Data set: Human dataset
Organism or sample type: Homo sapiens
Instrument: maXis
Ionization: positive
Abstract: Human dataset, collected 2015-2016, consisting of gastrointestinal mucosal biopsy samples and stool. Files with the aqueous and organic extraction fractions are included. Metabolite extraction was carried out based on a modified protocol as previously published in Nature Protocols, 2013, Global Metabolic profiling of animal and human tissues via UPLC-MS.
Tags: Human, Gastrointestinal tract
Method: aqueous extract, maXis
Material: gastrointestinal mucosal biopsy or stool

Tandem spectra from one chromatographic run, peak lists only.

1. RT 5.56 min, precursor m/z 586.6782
133.0836 999
177.1121 975
102.0663 492
146.0927 424
221.1381 385
144.0761 344
124.0788 246
168.1044 205
110.0712 202
222.1457 187
178.1152 176
558.0197 165
143.1178 161
393.2118 161
193.1146 157
434.1701 157
134.0898 155
424.3564 154
525.5947 148
475.9879 146
223.8882 144
378.1984 144
157.0852 142
210.1089 141
186.1296 139
164.1061 137
239.1907 137
155.0978 135

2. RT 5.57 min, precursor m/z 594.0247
133.0849 999
102.0666 515
124.0795 387
177.1111 323
146.0918 249
134.0891 162
155.0980 159
131.0694 85
111.0730 63
168.1062 56
117.0906 50
175.0956 50
115.0749 43
221.1395 40
159.1012 35
188.1033 34
89.0565 29
139.0496 29
113.0584 29
120.0745 26
199.1224 25
110.0705 24
157.0900 24
178.1160 24
219.1186 24
203.1185 22
265.1615 21
305.1560 20

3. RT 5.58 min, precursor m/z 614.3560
133.0853 999
177.1114 687
144.0756 319
124.0794 260
166.0890 258
221.1375 220
102.0667 214
146.0927 203
188.1022 175
155.0980 148
178.1144 84
265.1613 82
210.1146 76
232.1263 67
525.2873 67
168.1051 66
199.1242 59
393.2098 58
437.2320 57
175.0946 56
131.0692 55
287.1440 55
190.1162 51
481.2608 49
254.1413 46
134.0886 45

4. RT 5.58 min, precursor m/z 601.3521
133.0849 999
177.1112 616
102.0665 497
124.0790 333
144.0764 275
146.0928 210
221.1356 200
166.0887 183
155.0977 158
131.0669 149
190.1205 102
188.1023 99
168.1053 90
265.1599 89
117.0894 82
185.0904 75
179.1172 74
463.2458 71
393.2095 68
481.2540 66
134.0885 63
110.0703 59
199.1270 59
525.2823 57
437.2340 56
175.0952 55
135.0855 54
287.1409 54

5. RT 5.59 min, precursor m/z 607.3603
133.0853 999
102.0664 550
177.1110 514
124.0800 415
146.0927 220
155.0986 214
144.0742 83
134.0880 73
175.0944 70
131.0683 68
221.1362 63
178.1126 46
199.1235 44
115.0736 43
168.1081 43
166.0891 41
113.0589 40
111.0731 39
117.0909 35
89.0590 35
164.1020 34
219.1210 33
159.0998 31
283.1738 28
188.1025 21

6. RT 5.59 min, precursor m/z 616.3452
133.0849 999
177.1111 633
102.0665 272
124.0794 267
166.0889 208
144.0754 198
146.0924 161
155.0986 157
221.1381 151
168.1056 84
616.3386 79
481.2626 75
393.2033 74
188.1030 66
178.1139 65
525.2865 59
232.1279 54
349.1830 51
265.1627 51
175.0945 51
134.0896 46
614.3379 41
210.1166 39
437.2316 39
199.1261 38
569.3095 37
419.2225 36
113.0564 36

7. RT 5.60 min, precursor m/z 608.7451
133.0946 999
102.0740 546
177.1242 537
124.0886 408
155.1090 196
146.1037 195
131.0787 104
134.0966 101
221.1526 99
111.0802 74
166.1019 66
199.1377 65
175.1078 50
178.1284 49
144.0859 45
117.0970 45
168.1178 42
164.1133 33
159.1106 31
89.0682 27
265.1811 26
174.0845 24
171.1222 24
219.1369 23
327.2251 22
190.1326 21
113.0660 21

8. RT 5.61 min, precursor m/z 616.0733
133.0953 999
177.1244 656
102.0743 470
124.0888 466
144.0869 305
166.1017 198
146.1030 181
168.1180 171
155.1118 139
210.1319 130
437.2688 124
221.1542 119
175.1097 100
481.2889 82
134.0994 82
349.2067 79
188.1161 79
393.2401 75
178.1279 71
89.0635 66
199.1084 64
570.3525 62
613.3813 60
305.1771 58
190.1352 51
113.0652 49
283.1923 48
525.3260 47

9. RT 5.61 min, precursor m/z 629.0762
133.0950 999
177.1243 725
144.0862 502
221.1539 272
166.1012 264
146.1029 257
124.0894 234
102.0741 194
155.1089 155
188.1175 133
393.2369 102
175.1089 83
232.1456 78
138.0403 75
210.1303 73
168.1178 72
265.1832 68
122.0717 67
178.1272 65
613.3827 64
131.0789 63
134.0998 58
569.3533 58
481.2958 57
437.2633 53
243.1385 50
331.1982 47
219.1356 44

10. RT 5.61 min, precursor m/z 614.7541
133.0949 999
177.1250 605
102.0745 529
144.0866 431
124.0894 273
146.1030 264
166.1003 178
188.1161 157
113.0642 150
221.1548 136
131.0772 130
287.1738 127
155.1098 122
168.1202 118
393.2407 111
175.1066 110
184.0903 110
178.1281 108
570.3605 94
120.0916 92
347.1966 88
219.1412 85
136.0842 84
481.2892 84
199.1401 81
507.3286 81
611.3574 78
569.3560 72

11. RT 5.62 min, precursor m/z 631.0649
133.0946 999
177.1243 793
102.0742 340
144.0861 323
146.1036 252
124.0894 247
166.1004 187
221.1542 160
155.1096 116
134.0985 106
168.1178 84
188.1149 82
199.1390 74
437.2626 69
631.0609 67
178.1287 61
210.1294 59
199.1077 59
349.2077 58
175.1078 56
463.2817 54
117.0984 53
393.2391 53
131.0784 52
525.3255 51
569.3538 49
190.1310 49
613.3831 47

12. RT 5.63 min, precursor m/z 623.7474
622.0647 999
540.0361 115
133.0931 83
478.0164 41
558.0487 37
102.0727 31
177.1217 31
124.0868 29
456.0125 28
393.9932 27
476.0197 25
415.9951 23

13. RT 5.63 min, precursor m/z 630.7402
133.0931 999
177.1218 784
102.0725 311
144.0843 310
221.1509 275
124.0861 271
146.1015 223
155.1070 143
166.0996 135
437.2619 114
117.0973 111
188.1116 109
393.2329 100
175.1056 92
199.1374 83
283.1901 77
111.0770 75
131.0758 75
265.1722 67
134.0969 67
190.1314 61
569.3455 61
159.1142 56
479.2675 55
481.2957 50
210.1325 50
349.2007 48
419.2540 48

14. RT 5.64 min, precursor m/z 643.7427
133.0932 999
177.1217 744
144.0838 584
166.0984 576
146.1004 297
124.0873 295
102.0726 288
221.1511 252
134.0951 129
188.1124 123
210.1271 121
551.3351 121
254.1577 120
117.0972 111
232.1407 111
481.2908 92
613.3779 91
435.2398 90
155.1075 89
175.1062 87
178.1271 84
110.0788 73
479.2705 67
199.1044 67
309.2123 64
349.2043 61

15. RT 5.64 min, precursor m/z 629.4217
133.0929 999
102.0724 612
177.1211 610
166.0995 384
155.1063 329
124.0876 285
144.0849 273
146.1029 201
120.0872 187
190.1369 171
168.1153 159
221.1485 154
178.1245 131
349.2023 117
154.1017 100
175.1059 97
551.3234 96
613.3827 91
134.0971 90
393.2328 82
266.1380 76
437.2581 71
309.2065 70
110.0749 67
404.2423 65
298.1917 64
149.0968 58
159.1066 58

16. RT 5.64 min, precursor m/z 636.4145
133.0931 999
177.1218 599
102.0726 515
124.0873 394
146.1010 277
221.1505 180
155.1083 125
144.0848 124
113.0663 98
131.0773 95
188.1128 73
111.0789 71
117.0963 69
175.1061 63
168.1163 61
166.0978 58
115.0810 56
134.0953 55
178.1251 49
283.1873 45
157.0934 40
199.1340 39
219.1367 37
331.1888 30
142.1009 29
159.1048 28
265.1788 28
190.1334 25

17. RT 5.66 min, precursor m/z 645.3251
133.0744 999
177.0968 670
124.0693 479
144.0633 459
146.0815 381
102.0584 363
188.0867 351
166.0749 189
221.1191 184
155.0870 145
199.1052 131
178.1011 128
175.0819 125
168.0912 114
199.0779 111
113.0490 102
463.2121 96
393.1734 91
481.2166 90
375.1691 85
569.2669 83
164.0953 83
136.0637 73
243.1021 72
525.2487 72
309.1704 71
159.0834 70
243.1313 70

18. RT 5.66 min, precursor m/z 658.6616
133.0747 999
177.0973 752
144.0639 525
166.0755 296
124.0698 291
102.0585 268
188.0876 189
155.0845 185
221.1212 175
146.0808 155
232.1106 145
265.1387 134
175.0794 122
210.0965 113
199.0744 96
178.1000 90
134.0793 87
131.0576 78
287.1223 74
569.2665 69
613.2865 69
525.2469 68
349.1512 68
222.1224 66
179.1070 62
243.1042 62
393.1791 61

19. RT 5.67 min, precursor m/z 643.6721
133.0745 999
177.0968 938
221.1181 341
155.0870 328
102.0565 326
144.0633 254
124.0696 249
349.1511 164
159.0760 143
168.0917 140
146.0805 139
166.0755 130
215.1172 125
265.1473 120
283.1516 113
287.1219 105
606.9618 102
398.1890 96
391.1720 93
539.3294 91
149.0674 90
328.6683 89
199.1086 88
217.1112 88
532.6841 88
189.1338 86
375.1663 85
183.1349 84

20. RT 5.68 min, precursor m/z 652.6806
133.0759 999
102.0597 531
177.0990 448
124.0711 425
146.0822 249
155.0880 143
221.1224 105
117.0833 97
113.0517 90
134.0781 82
129.0921 80
168.0937 70
135.0905 64
131.0593 63
166.0749 63
115.0653 60
175.0886 56
212.1227 50
199.1047 49
309.1703 45
159.0872 44
178.1013 43
89.0533 42
265.1436 40
110.0614 40
292.1789 38
144.0639 38
213.0733 36

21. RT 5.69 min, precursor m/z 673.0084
177.0991 999
133.0756 956
144.0647 606
124.0702 380
166.0780 350
188.0896 346
210.1006 278
131.0606 210
221.1206 209
102.0602 175
232.1118 175
155.0884 165
146.0815 160
175.0836 148
254.1306 133
435.1930 133
129.0918 133
569.2684 127
134.0773 111
168.0925 98
199.1108 97
117.0821 96
120.0733 94
265.1516 91
479.2084 91
122.0561 86
130.0523 80
309.1667 75

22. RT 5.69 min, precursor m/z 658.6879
133.0755 999
177.1006 553
102.0588 514
124.0697 483
221.1243 278
155.0864 233
210.0984 232
144.0637 211
129.0928 195
569.2759 175
149.0727 174
481.2213 173
614.2915 165
166.0765 163
199.1142 149
146.0850 143
393.1788 136
437.2078 128
178.1029 127
349.1671 122
134.0773 120
303.1196 112
545.9844 108
613.3066 107
168.0895 105
525.2590 105
601.9813 104
207.0954 103

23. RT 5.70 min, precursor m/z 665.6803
133.0759 999
177.0996 507
102.0591 435
155.0876 426
124.0720 400
621.9836 311
146.0815 221
166.0750 171
134.0798 116
188.0882 115
168.0940 98
144.0655 88
210.1012 83
131.0616 81
175.0814 77
117.0835 72
190.1082 72
283.1514 61
221.1223 59
265.1440 57
111.0661 55
176.9448 41
219.1068 40
306.1358 40
437.2101 40
199.1115 40
569.2696 40
203.1035 38

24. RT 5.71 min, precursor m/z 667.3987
133.0847 999
102.0663 619
124.0788 568
177.1106 497
622.0233 383
146.0921 249
155.0987 204
144.0744 194
221.1369 154
175.0956 133
623.0276 131
115.0766 87
168.1059 86
131.0689 86
111.0719 81
156.0773 76
136.0774 72
129.0990 71
284.1507 70
134.0898 67
185.0943 65
164.1047 65
117.0901 62
219.1202 60
376.2007 60
176.1008 59
110.0711 58
188.1015 57

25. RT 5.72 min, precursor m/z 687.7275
133.0844 999
177.1102 940
144.0749 664
166.0893 538
188.1016 401
102.0661 339
146.0923 300
221.1377 265
124.0799 263
168.1068 194
199.1221 187
129.1035 163
254.1392 141
131.0700 137
232.1279 136
210.1143 135
155.0983 125
287.1461 110
164.1022 109
265.1617 108
137.0291 107
133.1049 106
419.2120 99
595.3371 99
182.0564 98
657.3596 90
160.0414 89
135.0900 87

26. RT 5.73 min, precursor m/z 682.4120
133.0852 999
102.0669 555
177.1118 463
124.0799 417
622.0311 190
155.1000 180
129.1018 176
146.0924 148
186.1216 147
159.0911 140
221.1357 120
136.0738 104
89.0582 102
175.1002 94
173.1291 92
134.0895 91
113.0596 86
219.1241 86
201.1239 82
240.1095 78
267.1223 75
115.0729 75
147.1022 75
117.0898 72
265.1659 72
341.9145 72
312.2990 69
480.1322 69

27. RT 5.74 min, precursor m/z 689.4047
133.0845 999
129.1003 611
102.0679 475
177.1120 475
144.0764 423
146.0932 353
124.0824 323
155.0989 248
110.0702 244
120.0796 240
272.1619 219
185.0923 198
653.4055 196
228.1706 179
243.0706 175
449.2846 173
314.1740 171
565.2800 169
569.3202 167
167.0957 161
87.0452 160
256.1505 158
370.4303 158
157.1328 156
147.0395 154
242.1913 154
260.7767 154
622.0357 154

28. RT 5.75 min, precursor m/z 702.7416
133.0846 999
177.1112 727
166.0909 557
188.0984 433
124.0787 323
144.0761 310
102.0678 304
146.0945 249
155.0986 241
221.1348 216
129.0990 196
168.1097 186
134.0919 185
110.0713 183
167.0778 183
265.1628 183
160.0474 180
283.1678 168
199.1091 166
156.0806 163
393.2322 156
644.0240 155
136.0742 149
187.1419 148
159.0898 147
257.1685 141
461.2915 141
186.1197 138

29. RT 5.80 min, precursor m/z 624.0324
622.0289 999
540.0048 138
477.9883 53
558.0147 43
475.9922 38
393.9691 33
455.9861 30
624.0363 23
413.9768 22

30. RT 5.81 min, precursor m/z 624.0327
622.0285 999
540.0060 143
477.9872 51
558.0165 44
393.9715 35
475.9916 26
455.9872 26
624.0329 25
